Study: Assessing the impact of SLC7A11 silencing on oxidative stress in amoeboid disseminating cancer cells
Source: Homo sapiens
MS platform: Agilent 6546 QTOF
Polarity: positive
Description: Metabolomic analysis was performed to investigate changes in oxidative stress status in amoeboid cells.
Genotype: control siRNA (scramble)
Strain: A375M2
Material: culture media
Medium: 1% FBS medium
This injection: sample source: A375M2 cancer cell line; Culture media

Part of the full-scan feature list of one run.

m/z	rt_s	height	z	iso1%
360.077	409	7.0e3	-	-
259.094	409	6.5e3	-	-
1256.288	409	6.4e3	1	87
367.065	409	6.3e3	-	-
283.138	410	4.5e4	1	14
197.127	410	2.4e4	-	-
1259.298	410	2.1e4	1	52
199.070	410	1.8e4	-	-
256.175	410	1.7e4	-	-
258.143	410	1.7e4	-	-
158.091	410	1.3e4	-	-
1413.279	410	1.2e4	1	58
1275.264	410	1.0e4	-	-
175.117	410	1.0e4	-	-
140.015	410	9.6e3	-	-
142.085	410	8.0e3	-	-
292.051	410	7.7e3	-	-
202.179	410	7.4e3	-	-
174.110	410	6.6e3	-	-
224.101	410	6.6e3	-	-
116.070	410	6.3e3	-	-
795.125	411	2.6e4	-	-
329.058	411	1.1e4	-	-
213.121	411	8.1e3	-	-
819.090	411	6.3e3	-	-
169.096	412	4.2e4	1	13
833.072	412	3.3e4	1	28
817.105	412	2.7e4	1	26
239.101	412	2.5e4	1	14
663.125	412	2.0e4	1	24
839.087	412	1.6e4	-	-
640.143	412	1.4e4	-	-
183.111	412	1.3e4	-	-
803.196	412	1.0e4	-	-
679.090	412	9.7e3	-	-
971.086	412	7.5e3	-	-
1009.034	412	7.3e3	-	-
322.146	412	6.7e3	-	-
1435.250	412	6.6e3	-	-
855.051	413	1.3e4	-	-
267.143	414	3.2e4	-	-
748.203	414	1.9e4	-	-
216.053	414	1.6e4	-	-
170.048	414	1.4e4	-	-
325.086	414	9.7e3	-	-
499.085	414	8.8e3	-	-
200.075	414	7.1e3	-	-
450.163	414	6.9e3	-	-
176.065	414	6.9e3	-	-
347.013	414	6.6e3	-	-
253.128	414	6.6e3	-	-
220.067	414	6.2e3	-	-
164.081	415	4.1e4	1	17
146.026	415	3.6e4	1	8
111.054	415	2.9e4	-	-
134.070	415	2.7e4	-	-
230.048	415	2.3e4	-	-
421.095	415	1.9e4	-	-
139.049	415	1.8e4	-	-
465.965	415	1.7e4	-	-
204.133	415	1.6e4	-	-
138.101	415	1.4e4	-	-
263.112	415	1.3e4	-	-
122.070	415	1.3e4	-	-
121.039	415	9.6e3	-	-
770.186	415	9.6e3	-	-
107.059	415	8.4e3	-	-
218.090	415	7.8e3	-	-
155.068	415	7.4e3	-	-
405.118	415	6.3e3	-	-
108.055	416	2.7e4	-	-
207.122	416	1.5e4	1	17
112.050	416	1.5e4	-	-
112.086	416	1.2e4	-	-
296.019	416	1.2e4	-	-
487.947	416	1.1e4	-	-
471.980	416	8.5e3	-	-
238.127	416	6.4e3	-	-
121.064	417	4.8e4	-	-
107.048	417	4.0e4	-	-
105.044	417	3.7e4	-	-
118.064	417	3.4e4	-	-
351.120	417	3.3e4	1	21
204.062	417	3.0e4	-	-
103.053	417	2.9e4	-	-
395.989	417	2.3e4	-	-
137.058	417	2.2e4	-	-
260.195	417	1.4e4	-	-
117.056	417	1.3e4	-	-
108.080	417	8.9e3	-	-
417.971	417	8.4e3	-	-
401.100	417	8.2e3	-	-
135.054	417	6.9e3	-	-
335.143	417	6.9e3	-	-
466.236	417	6.7e3	-	-
471.074	417	6.6e3	-	-
238.117	418	2.0e4	1	15
482.214	418	1.8e4	-	-
284.122	418	1.7e4	1	18
416.257	418	1.2e4	-	-
